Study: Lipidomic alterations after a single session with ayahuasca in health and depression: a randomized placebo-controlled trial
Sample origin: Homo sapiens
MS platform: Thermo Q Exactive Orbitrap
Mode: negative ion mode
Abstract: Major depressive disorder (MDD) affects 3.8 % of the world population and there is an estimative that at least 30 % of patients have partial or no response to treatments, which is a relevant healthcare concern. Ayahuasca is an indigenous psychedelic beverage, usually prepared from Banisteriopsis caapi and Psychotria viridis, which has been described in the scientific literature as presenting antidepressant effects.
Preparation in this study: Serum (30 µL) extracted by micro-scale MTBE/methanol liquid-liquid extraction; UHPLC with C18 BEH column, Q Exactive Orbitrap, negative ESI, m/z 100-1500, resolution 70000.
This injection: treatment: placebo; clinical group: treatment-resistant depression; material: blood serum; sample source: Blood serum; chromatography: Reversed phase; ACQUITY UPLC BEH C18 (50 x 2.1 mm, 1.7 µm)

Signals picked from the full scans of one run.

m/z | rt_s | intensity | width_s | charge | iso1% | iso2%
416.9419 | 653 | 2.8e5 | 28 | - | - | -
556.3039 | 653 | 2.7e5 | 4 | - | - | -
359.2080 | 653 | 2.4e5 | 10 | - | - | -
314.9159 | 653 | 2.2e5 | 5 | - | - | -
459.2604 | 653 | 2.2e5 | 14 | - | - | -
405.2130 | 653 | 2.1e5 | 6 | - | - | -
469.0293 | 654 | 3.2e5 | 97 | - | - | -
442.9801 | 654 | 2.2e5 | 8 | - | - | -
661.5259 | 654 | 2.1e5 | 11 | - | - | -
866.5933 | 654 | 3.5e5 | 38 | - | - | -
287.0447 | 654 | 2.7e5 | 19 | - | - | -
670.2986 | 654 | 2.5e5 | 8 | - | - | -
381.2626 | 654 | 2.5e5 | 7 | - | - | -
561.3270 | 654 | 2.3e5 | 12 | - | - | -
660.5538 | 654 | 2.3e5 | 9 | - | - | -
229.1445 | 655 | 2.1e5 | 6 | - | - | -
372.8865 | 655 | 2.0e5 | 8 | - | - | -
549.3650 | 656 | 3.2e5 | 11 | - | - | -
747.7238 | 656 | 3.2e5 | 6 | - | - | -
242.2208 | 656 | 2.8e5 | 24 | - | - | -
156.9442 | 656 | 2.6e5 | 6 | - | - | -
791.7502 | 656 | 2.5e5 | 6 | - | - | -
543.2300 | 656 | 2.4e5 | 16 | - | - | -
389.2901 | 656 | 2.2e5 | 13 | - | - | -
383.2805 | 656 | 1.7e5 | 6 | - | - | -
429.2133 | 657 | 2.7e5 | 4 | - | - | -
255.1238 | 657 | 2.5e5 | 5 | - | - | -
670.5744 | 657 | 2.5e5 | 6 | - | - | -
280.9790 | 657 | 2.4e5 | 13 | - | - | -
611.3857 | 657 | 2.6e5 | 3 | - | - | -
256.9460 | 657 | 2.4e5 | 11 | - | - | -
487.2910 | 657 | 2.1e5 | 10 | - | - | -
437.4365 | 658 | 4.5e5 | 13 | - | - | -
202.0296 | 658 | 2.6e5 | 5 | - | - | -
760.4053 | 658 | 2.4e5 | 6 | - | - | -
285.2711 | 658 | 2.0e5 | 3 | - | - | -
287.1507 | 658 | 1.8e5 | 4 | - | - | -
350.9480 | 659 | 2.6e5 | 32 | - | - | -
438.4404 | 659 | 2.2e5 | 6 | - | - | -
271.1916 | 659 | 1.9e5 | 5 | - | - | -
654.5798 | 659 | 4.5e5 | 5 | - | - | -
323.2208 | 659 | 2.7e5 | 14 | - | - | -
651.2467 | 659 | 2.6e5 | 11 | - | - | -
198.9756 | 659 | 2.3e5 | 40 | - | - | -
396.9827 | 659 | 1.8e5 | 5 | - | - | -
925.8099 | 660 | 3.0e5 | 5 | - | - | -
284.0306 | 660 | 2.8e5 | 7 | - | - | -
125.0431 | 660 | 2.3e5 | 11 | - | - | -
301.0778 | 660 | 2.1e5 | 7 | - | - | -
433.2084 | 660 | 1.9e5 | 5 | - | - | -
682.5913 | 661 | 4.3e5 | 4 | - | - | -
289.1295 | 661 | 2.8e5 | 21 | - | - | -
411.3484 | 661 | 2.2e5 | 16 | - | - | -
391.1976 | 661 | 2.1e5 | 7 | - | - | -
680.6198 | 662 | 4.3e5 | 4 | - | - | -
216.0045 | 662 | 2.2e5 | 11 | - | - | -
415.1974 | 662 | 2.1e5 | 12 | - | - | -
127.0400 | 662 | 2.0e5 | 6 | - | - | -
313.1296 | 662 | 2.0e5 | 5 | - | - | -
351.2210 | 662 | 4.6e5 | 48 | - | - | -
759.4035 | 662 | 3.1e5 | 16 | - | - | -
854.5363 | 662 | 3.0e5 | 9 | - | - | -
464.0160 | 662 | 2.6e5 | 45 | - | - | -
915.5585 | 662 | 2.5e5 | 11 | - | - | -
399.2030 | 662 | 2.3e5 | 8 | - | - | -
381.2625 | 662 | 2.3e5 | 4 | - | - | -
285.1346 | 662 | 2.1e5 | 6 | - | - | -
361.2234 | 662 | 1.9e5 | 16 | - | - | -
461.2759 | 662 | 1.8e5 | 6 | - | - | -
772.5287 | 663 | 2.9e5 | 5 | - | - | -
837.5591 | 663 | 2.4e5 | 6 | - | - | -
440.9495 | 663 | 2.4e5 | 8 | - | - | -
303.1815 | 663 | 2.3e5 | 21 | - | - | -
357.1557 | 663 | 2.1e5 | 6 | - | - | -
209.9690 | 664 | 2.1e5 | 6 | - | - | -
141.0112 | 664 | 3.5e5 | 24 | - | - | -
536.5497 | 664 | 3.3e5 | 9 | - | - | -
327.1450 | 664 | 2.9e5 | 16 | - | - | -
429.2493 | 664 | 2.7e5 | 10 | - | - | -
209.0672 | 665 | 2.2e5 | 5 | - | - | -
373.2232 | 665 | 2.0e5 | 10 | - | - | -
211.1341 | 666 | 2.8e5 | 15 | - | - | -
125.9948 | 666 | 1.9e5 | 4 | - | - | -
266.1516 | 666 | 1.7e5 | 5 | - | - | -
708.6531 | 667 | 3.4e5 | 4 | - | - | -
714.5086 | 667 | 3.3e5 | 9 | - | - | -
206.9945 | 667 | 2.4e5 | 9 | - | - | -
150.0019 | 667 | 2.2e5 | 7 | - | - | -
1042.5301 | 667 | 4.6e5 | 13 | - | - | -
914.5587 | 667 | 4.2e5 | 19 | - | - | -
937.5952 | 667 | 4.2e5 | 14 | - | - | -
889.5123 | 667 | 3.9e5 | 11 | - | - | -
749.5527 | 667 | 3.9e5 | 5 | - | - | -
750.5561 | 667 | 3.3e5 | 5 | - | - | -
433.2081 | 667 | 2.8e5 | 14 | - | - | -
853.5355 | 667 | 2.6e5 | 11 | - | - | -
875.5717 | 668 | 3.3e5 | 19 | - | - | -
173.1182 | 668 | 2.3e5 | 10 | - | - | -
217.0170 | 668 | 2.1e5 | 7 | - | - | -
231.0874 | 668 | 2.0e5 | 5 | - | - | -
285.2710 | 669 | 2.9e5 | 8 | - | - | -
309.2052 | 669 | 2.2e5 | 28 | - | - | -
859.5675 | 669 | 4.4e5 | 19 | - | - | -
1004.5552 | 669 | 3.5e5 | 9 | 1 | 85 | -
350.9478 | 669 | 2.9e5 | 6 | - | - | -
1006.5824 | 669 | 2.8e5 | 12 | - | - | -
261.1345 | 669 | 2.3e5 | 8 | - | - | -
831.8171 | 669 | 2.1e5 | 9 | - | - | -
425.3279 | 669 | 2.0e5 | 6 | - | - | -
355.1763 | 669 | 2.0e5 | 9 | - | - | -
926.5789 | 670 | 4.6e5 | 12 | - | - | -
839.5749 | 670 | 4.2e5 | 18 | - | - | -
877.5306 | 670 | 3.6e5 | 14 | - | - | -
358.9619 | 670 | 3.2e5 | 41 | - | - | -
447.2240 | 670 | 2.8e5 | 16 | - | - | -
919.5681 | 670 | 2.7e5 | 11 | - | - | -
151.0400 | 670 | 2.7e5 | 44 | - | - | -
951.5627 | 670 | 2.7e5 | 4 | - | - | -
466.4712 | 670 | 2.6e5 | 7 | - | - | -
748.5851 | 670 | 2.3e5 | 9 | - | - | -
1043.5293 | 670 | 2.1e5 | 7 | - | - | -
383.2805 | 670 | 2.1e5 | 4 | - | - | -
401.1817 | 670 | 2.1e5 | 6 | - | - | -
184.0978 | 670 | 2.0e5 | 6 | - | - | -
1007.5836 | 671 | 3.7e5 | 11 | 1 | 75 | -
1003.6072 | 671 | 3.3e5 | 10 | 1 | 83 | -
489.2709 | 671 | 2.5e5 | 12 | - | - | -
389.2904 | 671 | 2.4e5 | 6 | - | - | -
287.0448 | 671 | 2.3e5 | 33 | - | - | -
977.9225 | 671 | 2.2e5 | 16 | - | - | -
216.9943 | 672 | 4.8e5 | 24 | - | - | -
925.5774 | 672 | 4.1e5 | 19 | - | - | -
989.5754 | 672 | 2.1e5 | 11 | - | - | -
194.9887 | 672 | 2.0e5 | 10 | - | - | -
747.5829 | 672 | 4.5e5 | 13 | - | - | -
881.6215 | 672 | 3.6e5 | 13 | - | - | -
963.5513 | 672 | 3.3e5 | 17 | 1 | 68 | -
701.5945 | 673 | 4.6e5 | 18 | 1 | 58 | -
962.5540 | 673 | 2.7e5 | 15 | - | - | -
982.5612 | 673 | 2.6e5 | 10 | - | - | -
465.9867 | 673 | 2.0e5 | 18 | - | - | -
509.3527 | 674 | 2.7e5 | 9 | - | - | -
391.1977 | 674 | 2.2e5 | 4 | - | - | -
801.8073 | 674 | 4.4e5 | 8 | 1 | 64 | -
389.2184 | 674 | 4.3e5 | 21 | - | - | -
447.2713 | 674 | 2.6e5 | 47 | - | - | -
676.2930 | 674 | 2.6e5 | 10 | - | - | -
238.9895 | 674 | 2.2e5 | 7 | - | - | -
301.2023 | 674 | 2.0e5 | 12 | - | - | -
843.5928 | 674 | 1.7e5 | 5 | - | - | -
961.5514 | 675 | 4.3e5 | 15 | - | - | -
905.5851 | 675 | 3.3e5 | 15 | - | - | -
294.1799 | 675 | 2.4e5 | 4 | - | - | -
433.2445 | 675 | 2.3e5 | 14 | - | - | -
321.1556 | 675 | 2.3e5 | 6 | - | - | -
269.1396 | 675 | 2.1e5 | 15 | - | - | -
871.5927 | 676 | 3.1e5 | 11 | - | - | -
1075.5934 | 676 | 2.8e5 | 11 | - | - | -
487.2909 | 676 | 2.4e5 | 30 | - | - | -
399.2031 | 676 | 2.4e5 | 13 | - | - | -
102.8504 | 676 | 1.7e5 | 4 | - | - | -
799.5540 | 677 | 4.3e5 | 13 | - | - | -
806.6185 | 677 | 4.1e5 | 19 | - | - | -
873.5880 | 677 | 2.3e5 | 5 | - | - | -
448.9966 | 677 | 2.0e5 | 7 | - | - | -
1077.5928 | 677 | 1.9e5 | 8 | - | - | -
216.9890 | 677 | 1.9e5 | 29 | - | - | -
479.4834 | 677 | 3.1e5 | 18 | - | - | -
406.2887 | 677 | 2.1e5 | 15 | - | - | -
1113.5685 | 677 | 2.1e5 | 8 | - | - | -
193.9619 | 677 | 1.8e5 | 6 | - | - | -
475.1746 | 677 | 1.8e5 | 5 | - | - | -
850.6330 | 678 | 2.9e5 | 20 | - | - | -
801.5522 | 678 | 2.9e5 | 9 | - | - | -
898.6110 | 678 | 2.5e5 | 9 | - | - | -
1076.5942 | 679 | 2.6e5 | 9 | - | - | -
1007.6329 | 679 | 1.9e5 | 4 | - | - | -
182.9885 | 679 | 1.6e5 | 6 | - | - | -
380.0329 | 679 | 1.9e5 | 12 | - | - | -
327.1905 | 679 | 1.7e5 | 5 | - | - | -
362.9819 | 680 | 3.4e5 | 93 | - | - | -
365.2363 | 680 | 2.2e5 | 19 | - | - | -
264.1608 | 680 | 2.1e5 | 16 | - | - | -
198.1136 | 680 | 1.9e5 | 8 | - | - | -
280.9789 | 681 | 3.2e5 | 65 | - | - | -
592.2816 | 681 | 2.3e5 | 12 | - | - | -
170.9112 | 681 | 2.2e5 | 14 | - | - | -
255.1602 | 681 | 2.0e5 | 6 | - | - | -
519.1492 | 681 | 1.9e5 | 8 | - | - | -
141.0611 | 681 | 1.9e5 | 6 | - | - | -
849.6322 | 682 | 4.7e5 | 19 | - | - | -
842.5923 | 682 | 3.4e5 | 14 | - | - | -
621.0017 | 682 | 3.2e5 | 14 | - | - | -
843.8542 | 682 | 2.7e5 | 10 | - | - | -
457.2808 | 682 | 2.5e5 | 5 | - | - | -
343.1399 | 682 | 2.0e5 | 8 | - | - | -
397.3323 | 682 | 1.5e5 | 5 | - | - | -
227.0534 | 682 | 1.3e5 | 5 | - | - | -
627.0186 | 682 | 2.8e5 | 7 | - | - | -
391.1976 | 682 | 2.7e5 | 13 | - | - | -
807.6218 | 682 | 2.7e5 | 5 | - | - | -
116.9286 | 682 | 2.3e5 | 6 | - | - | -
476.9839 | 682 | 2.3e5 | 7 | - | - | -
273.0983 | 682 | 1.9e5 | 16 | - | - | -
217.0132 | 683 | 3.7e5 | 9 | - | - | -
141.0227 | 683 | 3.4e5 | 27 | - | - | -
202.0297 | 683 | 2.8e5 | 10 | - | - | -
377.2184 | 683 | 2.3e5 | 6 | - | - | -
419.2652 | 683 | 2.1e5 | 18 | - | - | -
320.1101 | 683 | 2.0e5 | 4 | - | - | -
187.0612 | 683 | 1.7e5 | 4 | - | - | -
699.6154 | 684 | 4.7e5 | 14 | 1 | 44 | -
521.5304 | 684 | 3.4e5 | 14 | - | - | -
473.2786 | 684 | 2.9e5 | 34 | - | - | -
318.9955 | 684 | 2.6e5 | 13 | - | - | -
202.9970 | 684 | 2.5e5 | 34 | - | - | -
379.1980 | 684 | 2.5e5 | 9 | - | - | -
256.2002 | 684 | 2.4e5 | 4 | - | - | -
101.0608 | 684 | 2.2e5 | 7 | - | - | -
144.1110 | 684 | 2.2e5 | 9 | - | - | -
139.0765 | 684 | 1.8e5 | 13 | - | - | -
378.9854 | 684 | 1.7e5 | 4 | - | - | -
885.9005 | 685 | 2.3e5 | 11 | - | - | -
283.2283 | 685 | 2.2e5 | 14 | - | - | -
377.9668 | 685 | 2.2e5 | 19 | - | - | -
149.0607 | 685 | 1.6e5 | 12 | - | - | -
489.1914 | 686 | 2.2e5 | 7 | - | - | -
284.0305 | 686 | 2.2e5 | 12 | - | - | -
126.9050 | 686 | 2.0e5 | 9 | - | - | -
382.3411 | 686 | 1.6e5 | 9 | - | - | -
675.7025 | 687 | 4.2e5 | 9 | 1 | 62 | -
396.1470 | 687 | 1.8e5 | 5 | - | - | -
619.3000 | 687 | 2.0e5 | 9 | - | - | -
483.1732 | 687 | 1.6e5 | 6 | - | - | -
511.3304 | 687 | 1.5e5 | 5 | - | - | -
253.1435 | 688 | 2.9e5 | 20 | - | - | -
847.6523 | 688 | 2.4e5 | 22 | - | - | -
199.0529 | 688 | 1.9e5 | 12 | - | - | -
140.9723 | 688 | 1.8e5 | 27 | - | - | -
141.0113 | 689 | 3.3e5 | 77 | - | - | -
257.0520 | 689 | 2.7e5 | 30 | - | - | -
141.0124 | 689 | 2.6e5 | 8 | - | - | -
419.2399 | 689 | 2.0e5 | 7 | - | - | -
211.0977 | 689 | 1.9e5 | 11 | - | - | -
357.2285 | 689 | 1.7e5 | 9 | - | - | -
267.1237 | 689 | 1.6e5 | 4 | - | - | -
703.7336 | 690 | 3.4e5 | 8 | 1 | 63 | -
394.9768 | 690 | 2.5e5 | 7 | - | - | -
443.2284 | 690 | 2.2e5 | 17 | - | - | -
300.0809 | 690 | 2.0e5 | 4 | - | - | -
101.0608 | 690 | 1.9e5 | 4 | - | - | -
144.1110 | 690 | 2.0e5 | 4 | - | - | -
459.2243 | 690 | 1.8e5 | 6 | - | - | -
475.1748 | 691 | 2.4e5 | 18 | - | - | -
501.2713 | 691 | 1.8e5 | 7 | - | - | -
717.7486 | 692 | 3.7e5 | 6 | - | - | -
549.5618 | 692 | 2.8e5 | 11 | - | - | -
387.2393 | 692 | 2.7e5 | 4 | - | - | -
418.2155 | 692 | 2.2e5 | 7 | - | - | -
125.0972 | 692 | 1.8e5 | 11 | - | - | -
469.1575 | 692 | 1.7e5 | 4 | - | - | -
669.2959 | 692 | 2.5e5 | 15 | - | - | -
687.5718 | 692 | 2.2e5 | 10 | - | - | -
141.0532 | 692 | 1.8e5 | 12 | - | - | -
125.0432 | 693 | 2.9e5 | 63 | - | - | -
126.0925 | 693 | 1.6e5 | 19 | - | - | -
366.2707 | 694 | 3.8e5 | 121 | - | - | -
591.3188 | 694 | 3.5e5 | 16 | - | - | -
531.2826 | 694 | 3.2e5 | 41 | - | - | -
385.2597 | 694 | 2.6e5 | 12 | - | - | -
423.4210 | 694 | 2.6e5 | 15 | - | - | -
311.1502 | 694 | 2.2e5 | 9 | - | - | -
397.1621 | 694 | 2.0e5 | 14 | - | - | -
110.9758 | 694 | 2.0e5 | 9 | - | - | -
411.1795 | 694 | 2.0e5 | 13 | - | - | -
341.3061 | 694 | 2.0e5 | 7 | - | - | -
451.4521 | 694 | 2.0e5 | 6 | - | - | -
349.1424 | 694 | 1.7e5 | 8 | - | - | -
453.3952 | 695 | 2.9e5 | 24 | - | - | -
540.3471 | 695 | 2.7e5 | 9 | - | - | -
477.2705 | 695 | 2.3e5 | 16 | - | - | -
341.1372 | 695 | 2.3e5 | 9 | - | - | -
485.3087 | 695 | 2.2e5 | 17 | - | - | -
391.2337 | 695 | 2.2e5 | 12 | - | - | -
745.7802 | 696 | 2.9e5 | 7 | - | - | -
227.0536 | 696 | 2.3e5 | 7 | - | - | -
577.5928 | 696 | 2.2e5 | 10 | - | - | -
848.6544 | 696 | 2.0e5 | 5 | - | - | -
214.1895 | 696 | 2.0e5 | 9 | - | - | -
284.0304 | 697 | 2.7e5 | 17 | - | - | -
464.0157 | 697 | 2.1e5 | 24 | - | - | -
371.2441 | 697 | 2.0e5 | 14 | - | - | -
291.1451 | 697 | 1.9e5 | 5 | - | - | -
206.1552 | 697 | 1.7e5 | 4 | - | - | -
373.2233 | 697 | 3.0e5 | 97 | - | - | -
273.0983 | 697 | 2.7e5 | 18 | - | - | -
759.7958 | 697 | 2.2e5 | 4 | - | - | -
127.0401 | 697 | 2.1e5 | 16 | - | - | -
495.2246 | 697 | 1.7e5 | 6 | - | - | -
355.1531 | 697 | 1.6e5 | 4 | - | - | -
536.2715 | 697 | 1.5e5 | 7 | - | - | -
413.2544 | 698 | 2.0e5 | 12 | - | - | -
211.0592 | 699 | 2.3e5 | 6 | - | - | -
405.2490 | 699 | 1.7e5 | 4 | - | - | -
329.1972 | 699 | 1.6e5 | 12 | - | - | -
158.1267 | 700 | 3.1e5 | 193 | - | - | -
787.8276 | 700 | 2.4e5 | 5 | - | - | -
687.5719 | 700 | 2.0e5 | 7 | - | - | -
144.1111 | 700 | 1.8e5 | 4 | - | - | -
431.2652 | 700 | 2.8e5 | 15 | - | - | -
135.0452 | 700 | 2.2e5 | 34 | - | - | -
299.1133 | 700 | 2.2e5 | 8 | - | - | -
467.3740 | 700 | 1.9e5 | 14 | - | - | -
501.3068 | 700 | 1.9e5 | 6 | - | - | -
129.0307 | 700 | 1.8e5 | 7 | - | - | -
335.1266 | 700 | 1.6e5 | 9 | - | - | -
340.2939 | 701 | 2.5e5 | 63 | - | - | -
495.4420 | 701 | 2.5e5 | 18 | - | - | -
410.1629 | 701 | 2.3e5 | 7 | - | - | -
380.1574 | 701 | 2.2e5 | 4 | - | - | -
469.1580 | 701 | 2.0e5 | 11 | - | - | -
353.3062 | 701 | 1.9e5 | 18 | - | - | -
491.2490 | 702 | 2.4e5 | 9 | - | - | -
255.0876 | 702 | 2.3e5 | 11 | - | - | -
253.1076 | 702 | 1.9e5 | 6 | - | - | -
543.2831 | 702 | 1.9e5 | 7 | - | - | -
215.1290 | 703 | 4.0e5 | 85 | - | - | -
801.8427 | 703 | 2.5e5 | 4 | - | - | -
489.1914 | 703 | 2.1e5 | 14 | - | - | -
281.1746 | 703 | 1.9e5 | 12 | - | - | -
151.0765 | 703 | 1.8e5 | 9 | - | - | -
579.5358 | 703 | 1.5e5 | 5 | - | - | -
433.2443 | 703 | 2.9e5 | 88 | - | - | -
621.0012 | 703 | 2.5e5 | 42 | - | - | -
352.2131 | 703 | 2.1e5 | 10 | - | - | -
245.1757 | 703 | 1.9e5 | 8 | - | - | -
198.9756 | 703 | 1.8e5 | 16 | - | - | -
359.2077 | 704 | 4.5e5 | 99 | - | - | -
367.2853 | 704 | 3.1e5 | 95 | - | - | -
311.2229 | 704 | 2.8e5 | 83 | - | - | -
112.0768 | 704 | 2.8e5 | 85 | - | - | -
670.5738 | 704 | 2.8e5 | 20 | - | - | -
377.2184 | 704 | 2.5e5 | 34 | - | - | -
467.2053 | 704 | 2.4e5 | 7 | - | - | -
178.9784 | 704 | 2.2e5 | 6 | - | - | -
309.1535 | 704 | 2.0e5 | 7 | - | - | -
413.3274 | 704 | 1.9e5 | 12 | - | - | -
224.0235 | 704 | 1.6e5 | 4 | - | - | -
141.0612 | 704 | 1.5e5 | 11 | - | - | -
347.1713 | 705 | 4.1e5 | 58 | - | - | -
351.2521 | 705 | 2.8e5 | 30 | - | - | -
116.9286 | 705 | 2.1e5 | 34 | - | - | -
300.0807 | 705 | 2.1e5 | 11 | - | - | -
394.2704 | 705 | 2.0e5 | 14 | - | - | -
487.2908 | 705 | 2.0e5 | 10 | - | - | -
432.9509 | 705 | 2.0e5 | 5 | - | - | -
125.0608 | 705 | 2.0e5 | 6 | - | - | -
369.1915 | 705 | 2.0e5 | 22 | - | - | -
591.5718 | 705 | 1.8e5 | 6 | - | - | -
339.3267 | 705 | 4.4e5 | 86 | - | - | -
425.3274 | 705 | 2.9e5 | 86 | - | - | -
287.0448 | 705 | 2.3e5 | 6 | - | - | -
409.4051 | 705 | 2.1e5 | 28 | - | - | -
355.2128 | 705 | 1.8e5 | 17 | - | - | -
168.0302 | 705 | 1.7e5 | 8 | - | - | -
473.2804 | 706 | 3.7e5 | 24 | - | - | -
309.2052 | 706 | 3.1e5 | 82 | - | - | -
241.0717 | 706 | 2.4e5 | 19 | - | - | -
267.1239 | 706 | 2.0e5 | 9 | - | - | -
349.1421 | 706 | 1.9e5 | 6 | - | - | -
159.1026 | 707 | 2.4e5 | 109 | - | - | -
125.0972 | 707 | 2.3e5 | 16 | - | - | -
501.2707 | 707 | 2.0e5 | 6 | - | - | -
144.1111 | 707 | 1.9e5 | 6 | - | - | -
660.5534 | 708 | 3.8e5 | 81 | - | - | -
327.2178 | 708 | 2.5e5 | 34 | - | - | -
431.1918 | 708 | 2.3e5 | 54 | - | - | -
371.2441 | 708 | 2.3e5 | 20 | - | - | -
487.2548 | 708 | 2.1e5 | 42 | - | - | -
270.2159 | 708 | 1.9e5 | 9 | - | - | -
149.0608 | 708 | 1.9e5 | 18 | - | - | -
319.1764 | 708 | 3.3e5 | 86 | - | - | -
256.2002 | 708 | 3.1e5 | 71 | - | - | -
338.2397 | 708 | 2.9e5 | 99 | - | - | -
197.0819 | 708 | 2.1e5 | 9 | - | - | -
541.3233 | 708 | 1.7e5 | 4 | - | - | -
299.1864 | 709 | 4.4e5 | 97 | - | - | -
329.2334 | 709 | 3.3e5 | 91 | - | - | -
371.2803 | 709 | 2.5e5 | 8 | - | - | -
166.0873 | 709 | 2.3e5 | 24 | - | - | -
387.2391 | 709 | 2.2e5 | 19 | - | - | -
137.0608 | 709 | 2.1e5 | 30 | - | - | -
282.2522 | 709 | 2.1e5 | 25 | - | - | -
591.3189 | 709 | 1.9e5 | 8 | - | - | -
317.1242 | 709 | 1.9e5 | 10 | - | - | -
111.0452 | 709 | 1.7e5 | 5 | - | - | -
325.3113 | 710 | 4.7e5 | 77 | - | - | -
283.1553 | 710 | 4.2e5 | 71 | - | - | -
643.5548 | 710 | 3.2e5 | 42 | - | - | -
269.1396 | 710 | 2.8e5 | 95 | - | - | -
